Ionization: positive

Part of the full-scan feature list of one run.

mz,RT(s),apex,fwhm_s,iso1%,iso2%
493.326,445,2.4e4,2,-,-
494.354,445,7.7e3,2,-,-
538.384,446,1.7e4,3,22,-
435.179,447,9.2e3,5,30,-
560.374,447,7.5e3,5,31,-
727.507,447,5.9e3,4,-,-
709.491,447,4.4e3,53,-,-
518.359,447,2.8e4,3,26,9
293.227,447,1.9e4,3,22,-
854.566,447,9.1e3,7,-,-
389.180,447,6.3e3,3,-,-
830.556,447,6.3e3,5,-,-
754.530,447,6.0e3,3,-,-
833.589,447,5.4e3,4,49,-
453.159,447,4.9e3,5,-,-
273.183,447,4.6e3,3,-,-
540.341,447,4.4e3,4,33,-
283.203,447,4.3e3,3,-,-
329.574,448,2.3e4,3,17,-
383.165,448,1.2e4,4,24,-
768.581,448,8.5e3,3,-,-
717.416,448,8.4e3,3,45,-
215.179,448,7.6e3,2,-,-
259.170,448,7.0e3,2,-,-
115.054,448,5.7e3,3,-,-
245.154,448,5.6e3,3,-,-
811.596,448,5.5e3,4,-,-
357.135,448,4.3e3,10,24,-
351.217,448,2.9e4,3,32,17
142.979,448,4.9e3,2,-,-
480.343,448,1.5e4,4,24,-
522.353,448,1.1e4,5,24,-
562.422,449,4.8e3,4,-,-
679.417,449,8.1e3,3,47,-
482.322,449,4.6e3,4,-,-
400.303,449,4.3e3,26,-,-
142.984,450,5.2e3,4,-,-
428.337,450,5.8e3,9,-,-
332.331,450,1.7e4,2,-,-
280.095,450,1.1e4,5,-,-
241.882,450,1.0e4,3,-,-
310.308,450,9.2e3,5,-,-
151.032,450,8.5e3,2,-,-
77.037,450,6.8e3,1,-,-
131.084,450,5.9e3,1,-,-
343.286,451,6.3e3,14,-,-
256.263,451,2.9e4,4,17,-
427.284,451,1.4e4,2,-,-
381.298,451,1.3e4,3,-,-
403.283,451,8.7e3,3,-,-
378.296,451,6.8e3,9,22,-
352.177,452,2.8e4,3,23,36
484.432,452,1.5e4,3,-,-
255.229,452,1.5e4,4,-,-
215.093,452,5.8e3,25,-,-
299.193,452,5.3e3,3,-,-
309.147,452,4.5e3,2,-,-
754.539,452,4.3e3,4,-,-
311.150,452,2.9e4,3,22,38
318.226,452,1.1e4,3,31,15
334.204,452,1.1e4,3,-,-
293.179,452,9.7e3,3,-,-
485.443,452,5.7e3,3,-,-
359.240,452,4.4e3,12,-,-
510.451,452,1.5e4,4,28,-
368.196,453,2.8e4,3,46,-
796.544,453,5.5e3,2,-,-
455.180,453,2.8e4,3,23,-
714.740,453,2.3e4,2,11,-
735.670,453,2.1e4,3,-,-
377.185,453,1.8e4,3,45,-
159.076,453,1.8e4,3,-,-
473.411,453,1.7e4,2,-,-
753.360,453,9.2e3,3,38,-
325.139,453,9.0e3,3,-,-
529.250,453,7.1e3,3,-,-
360.212,453,6.6e3,2,-,-
721.218,454,3.2e4,2,-,-
804.397,454,1.2e4,3,44,14
378.179,454,7.6e3,2,48,-
703.445,454,4.6e3,3,-,-
633.515,454,5.8e3,4,46,-
787.406,454,4.8e3,3,42,-
259.166,455,2.3e4,3,-,-
717.678,455,1.6e4,2,-,-
757.374,455,8.4e3,3,36,-
135.116,455,8.3e3,4,-,-
249.185,455,7.8e3,3,-,-
209.152,455,7.1e3,3,-,-
427.300,455,7.0e3,2,-,-
161.095,455,5.4e3,4,-,-
358.158,455,5.1e3,4,-,-
235.169,455,3.5e4,3,18,-
733.381,455,3.4e4,3,38,-
786.596,455,2.9e4,47,32,-
327.215,455,2.8e4,4,32,-
118.065,455,2.8e4,15,-,-
359.165,455,2.3e4,4,-,-
306.572,455,2.1e4,3,-,-
669.414,455,1.9e4,5,38,9
